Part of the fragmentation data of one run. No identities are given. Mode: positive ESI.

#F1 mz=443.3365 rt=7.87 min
peak_mz:
81.069, 83.051, 93.076, 95.050, 157.082, 164.143, 177.114, 190.160, 208.941, 217.882, 253.181, 255.188, 283.263, 300.301, 341.326, 343.311, 374.297, 384.347, 397.105, 397.220, 441.412, 443.337
I(rel):
8, 12, 11, 12, 10, 8, 8, 8, 8, 9, 10, 9, 10, 10, 10, 10, 8, 8, 9, 9, 11, 100

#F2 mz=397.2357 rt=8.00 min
peak_mz:
79.055, 104.936, 114.095, 121.064, 121.105, 131.086, 133.102, 134.066, 135.074, 137.093, 137.135, 143.086, 148.988, 167.080, 192.081, 214.168, 220.100, 259.249, 264.260, 285.109, 395.267, 397.238
I(rel):
49, 59, 100, 44, 53, 50, 51, 42, 42, 51, 41, 89, 41, 50, 46, 54, 47, 56, 43, 65, 44, 86

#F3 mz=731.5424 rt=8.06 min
peak_mz:
96.096, 163.070, 184.074, 185.080, 203.132, 224.022, 233.237, 239.739, 332.169, 337.166, 345.200, 357.860, 377.268, 377.348, 377.751, 378.269, 379.276, 435.304, 563.493, 591.535, 592.531, 728.430
I(rel):
4, 4, 55, 5, 4, 4, 4, 4, 4, 4, 4, 4, 100, 4, 5, 20, 12, 4, 5, 10, 4, 5

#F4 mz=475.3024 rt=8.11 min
peak_mz:
94.872, 95.048, 171.102, 177.111, 181.163, 185.080, 200.053, 251.049, 251.136, 252.049, 269.064, 272.043, 280.231, 295.112, 299.203, 307.110, 308.114, 363.173, 364.175, 365.139, 419.241, 473.376
I(rel):
10, 15, 16, 11, 11, 11, 10, 89, 12, 17, 11, 11, 11, 12, 12, 58, 16, 100, 19, 14, 19, 11

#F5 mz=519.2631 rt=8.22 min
peak_mz:
95.062, 125.098, 217.181, 218.135, 223.136, 237.084, 260.169, 270.187, 307.111, 308.109, 319.156, 349.030, 349.672, 363.173, 364.177, 377.195, 390.058, 440.334, 502.391, 516.411, 517.347, 519.260
I(rel):
7, 7, 9, 7, 9, 10, 6, 6, 24, 7, 9, 7, 6, 23, 7, 7, 7, 7, 7, 6, 6, 100

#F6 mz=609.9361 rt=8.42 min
peak_mz:
99.081, 117.093, 157.120, 175.132, 177.116, 186.126, 197.229, 215.150, 233.175, 239.244, 244.169, 273.193, 282.278, 292.220, 313.275, 331.208, 353.268, 354.271, 389.252, 437.227, 447.289, 481.288
I(rel):
27, 29, 21, 54, 21, 29, 21, 24, 27, 23, 23, 25, 37, 22, 38, 30, 100, 24, 40, 21, 54, 23

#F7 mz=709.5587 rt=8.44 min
peak_mz:
164.007, 181.163, 184.072, 191.176, 199.170, 271.728, 275.109, 310.157, 328.117, 331.127, 343.168, 353.268, 354.272, 354.315, 377.311, 378.338, 379.284, 380.286, 381.289, 566.577, 571.477, 595.346
I(rel):
7, 10, 10, 4, 6, 4, 4, 4, 4, 4, 4, 100, 15, 5, 7, 5, 76, 25, 5, 4, 5, 4

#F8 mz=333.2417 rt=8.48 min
peak_mz:
73.963, 95.091, 109.063, 109.103, 110.058, 111.082, 113.060, 121.106, 137.096, 141.069, 147.084, 150.093, 152.109, 154.090, 164.110, 165.090, 178.118, 194.085, 195.005, 195.093, 224.130, 225.130
I(rel):
7, 5, 6, 9, 4, 5, 5, 5, 5, 5, 7, 11, 26, 6, 5, 6, 4, 5, 5, 24, 100, 5

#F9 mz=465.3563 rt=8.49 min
peak_mz:
102.093, 140.091, 175.077, 184.081, 218.108, 224.061, 227.016, 227.084, 228.039, 228.090, 243.881, 246.177, 262.112, 264.121, 300.115, 311.300, 328.326, 368.356, 371.265, 378.315, 428.279, 465.358
I(rel):
13, 12, 9, 14, 9, 9, 10, 12, 11, 8, 8, 8, 14, 8, 12, 17, 11, 12, 10, 10, 10, 100

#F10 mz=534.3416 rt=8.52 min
peak_mz:
120.998, 132.105, 136.048, 143.079, 182.031, 212.160, 221.113, 222.113, 257.071, 335.219, 343.934, 348.209, 363.170, 419.231, 422.216, 423.223, 451.178, 451.317, 478.290, 480.277, 531.385, 534.342
I(rel):
5, 7, 5, 4, 4, 5, 4, 10, 5, 9, 5, 5, 7, 4, 34, 5, 5, 4, 8, 5, 5, 100

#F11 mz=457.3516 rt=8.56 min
peak_mz:
137.135, 140.014, 144.080, 149.097, 153.020, 161.071, 165.051, 171.037, 177.164, 198.941, 203.200, 216.151, 225.115, 255.108, 286.182, 297.198, 304.095, 364.322, 392.326, 439.337, 455.380, 457.351
I(rel):
12, 13, 13, 10, 12, 11, 11, 9, 13, 11, 13, 16, 15, 9, 10, 13, 18, 9, 11, 9, 10, 100

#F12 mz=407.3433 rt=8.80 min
peak_mz:
109.065, 110.139, 125.004, 131.006, 148.099, 151.074, 157.023, 159.014, 182.089, 183.092, 184.077, 185.015, 189.003, 191.011, 209.105, 225.109, 264.270, 289.051, 296.137, 345.256, 394.120, 407.345
I(rel):
8, 11, 12, 8, 7, 8, 7, 8, 11, 8, 46, 8, 13, 8, 8, 10, 30, 8, 8, 7, 9, 100

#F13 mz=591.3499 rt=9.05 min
peak_mz:
218.131, 235.137, 236.138, 245.118, 258.152, 263.132, 281.139, 286.139, 288.065, 314.126, 323.175, 327.304, 327.333, 343.205, 350.152, 381.270, 479.221, 482.277, 520.335, 531.333, 577.536, 591.352
I(rel):
12, 55, 16, 11, 11, 21, 35, 13, 12, 11, 12, 13, 17, 19, 13, 26, 12, 13, 11, 27, 12, 100

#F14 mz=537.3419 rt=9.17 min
peak_mz:
97.104, 136.055, 137.059, 147.041, 167.076, 169.088, 190.125, 193.051, 211.060, 213.074, 236.129, 242.093, 243.096, 244.067, 254.132, 256.267, 282.280, 296.156, 358.289, 425.216, 535.327, 537.343
I(rel):
14, 16, 14, 14, 23, 14, 19, 17, 14, 51, 57, 37, 18, 14, 14, 24, 35, 28, 15, 26, 27, 100

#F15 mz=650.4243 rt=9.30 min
peak_mz:
45.940, 182.090, 264.271, 265.274, 282.280, 283.286, 284.147, 344.172, 345.172, 418.261, 438.280, 456.298, 457.294, 478.281, 479.277, 508.486, 568.420, 569.421, 590.405, 591.407, 630.617, 650.424
I(rel):
13, 14, 100, 43, 19, 15, 18, 15, 15, 16, 21, 40, 13, 25, 17, 14, 57, 21, 46, 19, 14, 15

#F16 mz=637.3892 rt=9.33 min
peak_mz:
79.057, 145.085, 179.106, 211.098, 212.103, 251.093, 252.271, 262.154, 262.189, 264.271, 271.119, 283.287, 292.162, 313.279, 320.148, 334.166, 336.175, 470.102, 577.388, 632.417, 635.369, 637.395
I(rel):
12, 12, 11, 100, 28, 17, 13, 12, 17, 20, 38, 12, 18, 14, 15, 14, 17, 12, 16, 12, 26, 61

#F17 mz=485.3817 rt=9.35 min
peak_mz:
109.101, 143.086, 195.018, 202.107, 209.153, 212.244, 213.064, 214.072, 236.136, 241.091, 258.270, 261.154, 263.162, 292.787, 295.228, 326.297, 329.306, 405.323, 407.342, 452.927, 469.331, 485.383
I(rel):
10, 11, 8, 10, 9, 9, 13, 8, 13, 9, 10, 10, 11, 12, 10, 10, 10, 8, 9, 10, 9, 100

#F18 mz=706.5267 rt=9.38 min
peak_mz:
108.087, 115.079, 117.092, 146.112, 175.134, 184.075, 185.079, 204.152, 233.176, 234.180, 243.291, 273.205, 291.216, 563.499, 564.502, 564.538, 649.470, 650.482, 703.450, 704.438, 704.523, 706.536
I(rel):
7, 7, 18, 8, 11, 100, 17, 7, 9, 6, 7, 6, 7, 25, 8, 8, 6, 6, 18, 9, 11, 22

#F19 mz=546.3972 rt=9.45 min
peak_mz:
78.907, 95.088, 122.083, 139.079, 140.078, 165.058, 167.071, 177.124, 183.065, 184.064, 185.083, 198.078, 207.069, 209.085, 227.090, 433.260, 434.253, 437.213, 438.219, 543.427, 544.355, 544.430
I(rel):
11, 18, 12, 63, 26, 26, 26, 12, 68, 12, 100, 17, 12, 16, 28, 19, 42, 35, 12, 19, 17, 17

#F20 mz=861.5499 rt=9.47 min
peak_mz:
184.075, 282.947, 283.027, 415.177, 416.181, 471.238, 472.246, 527.301, 528.307, 563.230, 564.233, 581.239, 582.240, 583.235, 603.533, 619.291, 620.284, 637.295, 675.357, 675.631, 731.422, 732.417
I(rel):
24, 11, 11, 53, 45, 66, 25, 100, 28, 25, 11, 25, 33, 13, 24, 43, 11, 29, 19, 12, 26, 11

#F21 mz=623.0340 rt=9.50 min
peak_mz:
219.102, 219.181, 244.132, 252.271, 264.270, 265.273, 275.166, 282.282, 283.286, 291.938, 317.184, 331.244, 415.972, 456.001, 463.295, 476.001, 478.992, 540.009, 541.005, 558.014, 604.603, 623.033
I(rel):
26, 12, 19, 11, 100, 11, 24, 25, 14, 12, 12, 13, 13, 12, 14, 11, 10, 29, 11, 16, 16, 45

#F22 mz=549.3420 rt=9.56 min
peak_mz:
137.067, 165.059, 167.073, 183.068, 184.068, 209.082, 242.092, 250.251, 252.267, 264.271, 265.272, 278.281, 282.280, 313.167, 317.169, 376.189, 437.213, 489.320, 490.322, 546.374, 547.386, 549.347
I(rel):
26, 43, 27, 92, 26, 26, 37, 21, 23, 100, 24, 22, 29, 19, 56, 31, 27, 32, 20, 23, 35, 80

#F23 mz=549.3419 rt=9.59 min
peak_mz:
107.088, 137.057, 165.058, 183.067, 222.112, 240.121, 252.270, 263.246, 264.270, 278.287, 293.176, 295.197, 311.300, 376.184, 377.198, 437.214, 438.224, 439.215, 489.314, 546.379, 547.387, 549.337
I(rel):
13, 16, 33, 47, 19, 13, 18, 19, 100, 15, 16, 16, 21, 15, 34, 24, 13, 17, 53, 41, 14, 45

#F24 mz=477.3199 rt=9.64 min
peak_mz:
108.028, 109.106, 123.124, 153.057, 154.060, 155.010, 166.985, 171.068, 172.071, 174.071, 181.119, 208.135, 213.182, 243.229, 244.207, 355.116, 363.697, 365.193, 366.198, 390.345, 408.262, 477.320
I(rel):
8, 7, 10, 36, 20, 8, 7, 12, 9, 10, 9, 8, 8, 9, 9, 8, 9, 19, 10, 8, 8, 100

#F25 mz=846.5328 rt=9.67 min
peak_mz:
87.043, 176.150, 184.075, 194.117, 288.204, 314.260, 322.210, 370.178, 371.100, 379.120, 560.428, 661.617, 662.613, 663.636, 672.371, 674.518, 706.616, 786.530, 787.526, 843.536, 844.529, 846.537
I(rel):
15, 11, 100, 13, 11, 12, 11, 11, 11, 14, 11, 18, 15, 13, 13, 14, 11, 11, 13, 18, 30, 96

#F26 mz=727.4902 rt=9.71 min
peak_mz:
184.074, 203.128, 242.159, 270.154, 286.148, 304.158, 306.170, 307.297, 324.181, 325.182, 343.200, 361.215, 362.222, 366.191, 388.247, 555.339, 589.514, 615.360, 667.480, 671.468, 686.438, 727.487
I(rel):
63, 14, 14, 16, 13, 12, 33, 13, 14, 13, 12, 33, 22, 18, 37, 17, 16, 14, 15, 15, 15, 100

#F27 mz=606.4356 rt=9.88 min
peak_mz:
189.126, 217.123, 219.140, 234.149, 235.137, 246.230, 258.149, 264.269, 276.159, 277.169, 304.151, 322.167, 336.184, 337.190, 337.279, 382.196, 425.398, 434.292, 435.301, 494.312, 603.407, 606.435
I(rel):
35, 40, 25, 23, 28, 25, 87, 27, 100, 25, 26, 41, 76, 24, 25, 25, 39, 33, 25, 57, 23, 55

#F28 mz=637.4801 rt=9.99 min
peak_mz:
223.145, 224.152, 251.142, 264.271, 269.153, 307.209, 311.163, 329.174, 335.196, 353.208, 354.212, 363.269, 381.277, 382.282, 423.289, 424.287, 441.296, 465.331, 553.420, 577.457, 578.460, 637.476
I(rel):
83, 36, 46, 30, 62, 53, 61, 30, 35, 51, 27, 28, 89, 39, 82, 34, 21, 100, 29, 90, 39, 33

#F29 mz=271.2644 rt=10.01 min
peak_mz:
91.056, 105.036, 111.103, 123.045, 130.067, 133.055, 146.060, 147.070, 148.088, 159.072, 160.077, 161.048, 161.081, 162.055, 174.054, 175.064, 179.966, 184.080, 186.055, 188.072, 189.078, 256.033
I(rel):
8, 7, 6, 7, 8, 6, 37, 22, 8, 12, 7, 7, 6, 6, 8, 100, 6, 14, 30, 26, 8, 8

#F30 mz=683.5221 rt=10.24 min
peak_mz:
157.125, 216.140, 218.151, 224.093, 234.149, 244.133, 263.146, 269.105, 278.137, 290.141, 306.137, 308.151, 309.155, 326.158, 362.201, 364.221, 382.226, 383.236, 571.366, 574.320, 576.347, 628.465
I(rel):
12, 16, 12, 11, 13, 35, 11, 10, 10, 42, 15, 100, 18, 14, 13, 16, 12, 14, 10, 14, 13, 17

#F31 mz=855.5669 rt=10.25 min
peak_mz:
101.069, 157.125, 184.073, 278.142, 331.159, 387.230, 408.253, 415.222, 416.226, 420.212, 421.266, 433.233, 434.237, 489.295, 490.293, 508.326, 516.334, 691.426, 792.582, 851.513, 852.539, 855.569
I(rel):
21, 22, 22, 23, 24, 24, 23, 59, 22, 24, 24, 39, 27, 26, 37, 23, 32, 22, 25, 38, 22, 100

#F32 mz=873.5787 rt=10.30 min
peak_mz:
124.092, 150.135, 209.122, 270.007, 290.171, 314.280, 319.141, 378.245, 479.284, 518.526, 676.186, 690.641, 791.575, 812.669, 813.446, 813.555, 814.564, 826.892, 860.635, 869.588, 870.749, 873.575
I(rel):
17, 13, 18, 15, 13, 13, 13, 14, 13, 15, 14, 13, 15, 15, 14, 31, 30, 15, 17, 15, 14, 100

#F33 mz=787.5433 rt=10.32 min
peak_mz:
125.086, 147.079, 156.139, 157.138, 183.937, 184.075, 185.074, 186.079, 219.057, 261.171, 357.311, 605.560, 615.386, 687.622, 705.541, 727.526, 728.521, 729.528, 783.549, 784.555, 785.005, 787.538
I(rel):
5, 5, 5, 5, 5, 100, 8, 7, 5, 6, 5, 9, 7, 5, 10, 11, 14, 8, 8, 5, 5, 42

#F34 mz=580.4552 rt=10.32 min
peak_mz:
107.048, 121.063, 137.031, 163.116, 190.086, 190.122, 192.137, 192.164, 193.137, 218.117, 236.128, 246.121, 262.111, 264.124, 265.126, 282.128, 337.341, 381.262, 391.338, 409.297, 498.291, 578.409
I(rel):
13, 15, 10, 18, 12, 20, 35, 9, 10, 14, 21, 10, 12, 100, 20, 14, 9, 17, 10, 22, 9, 10

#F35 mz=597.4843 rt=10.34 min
peak_mz:
147.120, 163.114, 190.123, 192.140, 202.075, 207.069, 220.099, 236.129, 262.108, 263.112, 264.125, 264.158, 265.127, 282.136, 311.318, 338.194, 339.210, 376.174, 444.307, 488.302, 594.417, 595.406
I(rel):
10, 19, 24, 29, 10, 9, 22, 8, 37, 9, 100, 10, 21, 15, 9, 10, 9, 11, 9, 25, 10, 10

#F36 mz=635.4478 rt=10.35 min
peak_mz:
131.040, 135.118, 244.123, 250.268, 264.124, 264.269, 265.279, 282.286, 297.226, 352.263, 363.184, 371.257, 391.173, 409.182, 521.311, 523.322, 524.325, 618.611, 632.528, 632.615, 633.440, 635.451
I(rel):
10, 10, 10, 13, 10, 42, 15, 18, 13, 10, 9, 10, 10, 14, 38, 32, 22, 12, 16, 18, 63, 100

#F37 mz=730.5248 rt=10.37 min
peak_mz:
89.064, 118.090, 124.019, 133.087, 184.076, 239.062, 245.174, 265.250, 327.333, 337.181, 339.289, 470.414, 561.428, 575.510, 589.522, 590.517, 591.536, 598.372, 618.394, 728.494, 728.576, 730.523
I(rel):
10, 10, 12, 10, 83, 9, 10, 16, 10, 10, 9, 9, 11, 10, 21, 9, 13, 11, 18, 10, 9, 100

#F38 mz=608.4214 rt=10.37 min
peak_mz:
149.062, 157.073, 185.110, 193.052, 221.050, 223.067, 225.081, 227.091, 239.054, 333.247, 345.152, 355.067, 493.281, 495.294, 496.296, 545.385, 564.405, 589.468, 604.187, 605.398, 606.411, 608.421
I(rel):
12, 12, 11, 15, 20, 12, 24, 13, 28, 11, 11, 13, 15, 38, 24, 13, 14, 11, 15, 35, 27, 100

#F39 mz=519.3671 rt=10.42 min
peak_mz:
70.967, 107.092, 136.125, 138.129, 160.079, 163.109, 165.156, 175.114, 189.164, 213.079, 250.258, 278.136, 307.109, 333.163, 363.177, 407.238, 408.243, 516.520, 517.331, 517.408, 517.460, 519.367
I(rel):
10, 15, 12, 9, 9, 10, 10, 9, 11, 10, 12, 14, 15, 10, 42, 50, 10, 17, 10, 15, 11, 100

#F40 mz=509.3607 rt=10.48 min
peak_mz:
105.069, 123.115, 133.091, 154.124, 203.115, 212.166, 246.115, 281.257, 282.284, 283.194, 335.220, 338.331, 354.292, 355.060, 397.236, 398.241, 469.334, 474.215, 506.368, 507.326, 507.454, 509.359
I(rel):
10, 12, 10, 12, 12, 10, 11, 14, 17, 15, 10, 12, 11, 12, 20, 15, 10, 11, 11, 10, 15, 100

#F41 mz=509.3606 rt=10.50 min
peak_mz:
124.072, 151.038, 199.129, 211.093, 219.131, 245.081, 251.149, 255.235, 262.183, 270.128, 282.289, 283.269, 352.816, 363.128, 366.390, 397.236, 434.973, 449.714, 462.428, 468.354, 507.577, 509.362
I(rel):
7, 6, 7, 9, 7, 9, 9, 8, 8, 9, 7, 7, 6, 6, 6, 8, 6, 6, 6, 6, 8, 100

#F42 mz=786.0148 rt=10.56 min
peak_mz:
86.062, 87.046, 101.073, 184.075, 200.124, 203.130, 235.169, 264.176, 287.190, 383.222, 477.285, 551.382, 617.514, 618.523, 689.627, 705.548, 725.557, 727.519, 782.561, 783.563, 783.616, 786.019
I(rel):
13, 22, 12, 100, 15, 17, 13, 12, 14, 12, 16, 16, 27, 13, 14, 31, 11, 14, 24, 15, 13, 22

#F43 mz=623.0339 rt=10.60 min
peak_mz:
211.096, 252.274, 264.268, 265.273, 288.991, 293.224, 393.962, 393.987, 415.974, 476.002, 477.995, 540.006, 558.014, 560.431, 607.588, 619.358, 619.409, 619.597, 620.377, 620.440, 621.433, 623.038
I(rel):
20, 51, 43, 21, 19, 20, 21, 19, 39, 21, 48, 90, 37, 24, 20, 22, 24, 22, 41, 24, 55, 100

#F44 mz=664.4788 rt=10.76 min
peak_mz:
161.129, 204.102, 260.138, 262.146, 264.269, 278.746, 288.200, 380.206, 438.245, 439.241, 440.224, 495.262, 508.386, 512.344, 521.537, 523.463, 550.364, 551.365, 552.354, 662.216, 662.496, 664.475
I(rel):
11, 12, 15, 13, 51, 12, 13, 22, 19, 15, 19, 14, 19, 13, 11, 31, 13, 12, 50, 12, 80, 100

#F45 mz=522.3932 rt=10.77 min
peak_mz:
67.922, 76.031, 109.101, 123.096, 123.116, 133.046, 135.884, 188.072, 260.165, 262.170, 266.241, 268.295, 270.180, 308.290, 351.775, 390.223, 467.379, 479.341, 503.514, 519.256, 520.392, 520.593
I(rel):
12, 11, 13, 14, 14, 12, 13, 13, 100, 25, 13, 15, 12, 12, 17, 11, 12, 13, 12, 12, 13, 13

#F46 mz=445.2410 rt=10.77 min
peak_mz:
107.088, 110.031, 123.085, 149.025, 183.061, 185.114, 196.244, 203.106, 205.205, 210.058, 255.213, 257.888, 272.985, 336.254, 343.193, 353.242, 383.405, 399.239, 400.241, 442.355, 443.331, 445.242
I(rel):
16, 13, 12, 14, 14, 13, 11, 11, 14, 12, 10, 11, 11, 16, 13, 10, 11, 40, 10, 10, 26, 100

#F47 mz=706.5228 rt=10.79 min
peak_mz:
104.109, 125.001, 184.074, 185.079, 270.112, 280.165, 334.121, 335.136, 452.230, 464.277, 482.279, 515.318, 563.497, 564.503, 594.402, 606.542, 646.470, 702.517, 703.516, 703.565, 704.451, 706.521
I(rel):
13, 12, 100, 13, 7, 6, 6, 7, 6, 12, 7, 7, 14, 11, 18, 9, 7, 12, 17, 7, 6, 69

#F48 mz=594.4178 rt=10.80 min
peak_mz:
133.085, 184.075, 211.089, 236.252, 264.269, 265.282, 276.231, 282.282, 283.260, 293.162, 299.310, 310.311, 327.337, 338.350, 373.152, 411.256, 421.244, 480.299, 576.586, 591.434, 592.543, 594.416
I(rel):
25, 12, 20, 12, 52, 16, 14, 14, 15, 15, 15, 100, 18, 14, 13, 13, 13, 13, 15, 26, 18, 84

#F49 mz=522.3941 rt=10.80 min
peak_mz:
115.081, 125.102, 132.110, 143.110, 154.035, 211.125, 225.058, 249.199, 260.166, 261.173, 267.095, 270.321, 279.214, 288.197, 352.204, 384.378, 423.385, 483.349, 483.409, 505.505, 519.518, 520.573
I(rel):
15, 14, 14, 15, 15, 14, 13, 15, 100, 20, 11, 12, 11, 15, 13, 13, 16, 14, 11, 12, 23, 12

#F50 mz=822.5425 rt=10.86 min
peak_mz:
122.105, 206.909, 237.112, 263.099, 265.101, 283.120, 288.202, 306.099, 315.904, 324.118, 325.124, 349.356, 359.336, 366.207, 381.194, 579.453, 669.525, 760.504, 819.519, 819.586, 820.526, 822.540
I(rel):
33, 28, 43, 37, 29, 80, 34, 33, 30, 31, 31, 30, 29, 27, 30, 28, 31, 46, 45, 58, 100, 75

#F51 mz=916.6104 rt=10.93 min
peak_mz:
126.055, 131.030, 157.122, 185.120, 214.151, 229.141, 230.084, 242.845, 282.823, 286.182, 326.872, 459.232, 520.361, 535.295, 553.307, 677.071, 855.604, 857.681, 858.630, 912.604, 914.588, 916.614
I(rel):
9, 10, 9, 8, 9, 8, 8, 8, 8, 12, 10, 9, 9, 9, 8, 10, 12, 8, 8, 9, 33, 100

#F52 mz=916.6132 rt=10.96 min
peak_mz:
99.082, 243.307, 291.221, 360.183, 378.191, 390.207, 391.283, 438.212, 439.212, 490.322, 602.399, 737.212, 747.568, 761.327, 771.474, 776.485, 796.565, 838.571, 856.778, 914.602, 914.660, 916.608
I(rel):
7, 9, 9, 8, 10, 7, 7, 9, 8, 9, 7, 7, 8, 7, 7, 7, 7, 7, 9, 13, 7, 100

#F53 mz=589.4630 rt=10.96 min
peak_mz:
81.033, 97.067, 155.152, 162.908, 169.095, 232.057, 241.138, 265.262, 307.153, 313.274, 320.083, 322.320, 367.879, 400.813, 409.266, 417.410, 447.310, 460.374, 475.310, 540.467, 587.411, 587.549
I(rel):
16, 17, 12, 14, 14, 14, 11, 11, 15, 14, 11, 13, 12, 16, 11, 13, 13, 12, 13, 11, 11, 100

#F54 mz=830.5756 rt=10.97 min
peak_mz:
87.045, 101.055, 117.096, 184.072, 191.080, 203.135, 230.996, 239.118, 264.266, 305.154, 311.247, 332.159, 334.165, 335.158, 374.158, 377.171, 689.643, 690.623, 774.565, 828.554, 828.607, 830.574
I(rel):
17, 8, 10, 10, 8, 8, 8, 8, 10, 8, 8, 8, 16, 11, 8, 8, 8, 8, 9, 18, 10, 100

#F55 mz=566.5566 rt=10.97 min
peak_mz:
236.241, 250.286, 252.268, 253.278, 254.283, 260.047, 264.269, 265.273, 281.302, 281.347, 282.281, 283.285, 284.294, 286.179, 299.306, 309.328, 310.312, 311.319, 327.340, 564.421, 564.520, 566.564
I(rel):
10, 8, 11, 9, 8, 7, 100, 28, 9, 8, 50, 18, 10, 10, 8, 23, 44, 16, 28, 16, 7, 9

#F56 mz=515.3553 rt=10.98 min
peak_mz:
85.067, 144.112, 151.155, 230.063, 239.920, 243.136, 258.181, 259.185, 267.807, 270.099, 274.820, 337.805, 365.162, 369.241, 381.787, 406.180, 500.490, 501.455, 512.385, 513.465, 513.528, 515.356
I(rel):
14, 17, 13, 12, 15, 12, 12, 13, 18, 14, 13, 16, 14, 12, 13, 12, 17, 11, 12, 12, 11, 100

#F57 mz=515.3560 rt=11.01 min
peak_mz:
136.989, 157.087, 171.027, 173.870, 179.005, 189.090, 233.197, 239.237, 256.221, 273.260, 323.292, 349.181, 363.791, 415.803, 417.114, 427.292, 453.783, 471.785, 512.484, 513.362, 513.516, 515.352
I(rel):
13, 18, 12, 15, 12, 11, 14, 14, 13, 12, 14, 14, 15, 13, 17, 13, 15, 11, 19, 11, 19, 100

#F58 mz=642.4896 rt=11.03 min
peak_mz:
73.978, 89.927, 117.091, 138.056, 139.062, 149.060, 156.067, 184.064, 193.051, 202.071, 211.060, 222.898, 229.073, 235.059, 236.062, 264.270, 265.273, 268.188, 282.284, 342.211, 640.910, 640.945
I(rel):
20, 22, 18, 33, 17, 45, 48, 29, 30, 31, 100, 19, 48, 20, 19, 43, 21, 33, 22, 20, 38, 18

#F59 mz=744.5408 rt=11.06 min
peak_mz:
108.922, 117.071, 123.124, 176.158, 184.072, 261.171, 265.276, 285.097, 299.314, 309.151, 446.416, 602.454, 603.534, 603.650, 604.527, 605.540, 615.494, 647.581, 688.641, 736.134, 742.520, 744.538
I(rel):
7, 6, 10, 7, 12, 8, 7, 7, 9, 9, 7, 8, 13, 6, 10, 8, 8, 8, 6, 7, 17, 100

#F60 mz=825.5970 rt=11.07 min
peak_mz:
101.073, 147.058, 195.010, 203.124, 283.117, 286.183, 288.150, 290.202, 332.149, 334.166, 340.349, 352.177, 519.351, 576.425, 697.531, 738.061, 769.480, 770.542, 821.561, 822.552, 823.552, 825.593
I(rel):
19, 16, 25, 20, 22, 16, 16, 18, 16, 100, 18, 67, 17, 17, 18, 16, 22, 16, 25, 17, 36, 33

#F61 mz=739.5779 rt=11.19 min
peak_mz:
164.011, 215.066, 251.092, 262.147, 269.107, 270.114, 280.151, 290.144, 306.134, 308.151, 309.156, 324.148, 381.221, 438.283, 597.483, 600.520, 615.491, 632.423, 701.436, 736.493, 737.469, 739.567
I(rel):
46, 9, 10, 15, 10, 11, 13, 16, 20, 100, 10, 19, 18, 19, 22, 13, 19, 10, 10, 16, 17, 12

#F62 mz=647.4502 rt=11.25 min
peak_mz:
149.063, 167.070, 211.062, 213.079, 214.078, 252.277, 262.251, 264.272, 282.282, 363.184, 364.186, 423.201, 474.298, 475.308, 477.320, 535.326, 536.331, 537.333, 587.429, 589.440, 644.474, 647.450
I(rel):
9, 7, 24, 27, 8, 6, 7, 34, 9, 10, 7, 15, 10, 8, 8, 33, 9, 9, 21, 13, 8, 100

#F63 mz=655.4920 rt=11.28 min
peak_mz:
131.109, 161.132, 197.080, 211.061, 213.073, 223.165, 238.180, 256.268, 267.322, 306.243, 307.125, 316.228, 336.246, 353.316, 373.228, 431.266, 432.234, 477.320, 488.400, 544.368, 653.533, 655.496
I(rel):
48, 46, 46, 67, 64, 46, 57, 64, 53, 52, 48, 48, 58, 47, 88, 47, 66, 75, 55, 69, 47, 100

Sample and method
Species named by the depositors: Homo sapiens
MS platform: maXis
Study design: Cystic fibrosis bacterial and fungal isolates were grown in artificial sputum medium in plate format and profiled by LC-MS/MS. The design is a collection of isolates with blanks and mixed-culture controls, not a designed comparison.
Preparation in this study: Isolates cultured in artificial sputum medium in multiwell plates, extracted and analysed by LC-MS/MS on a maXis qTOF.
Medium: artificial sputum medium
Material: culture
Title: CF Strains ASM Media
Keywords: Cystic Fibrosis, isolates, pathogen
Repository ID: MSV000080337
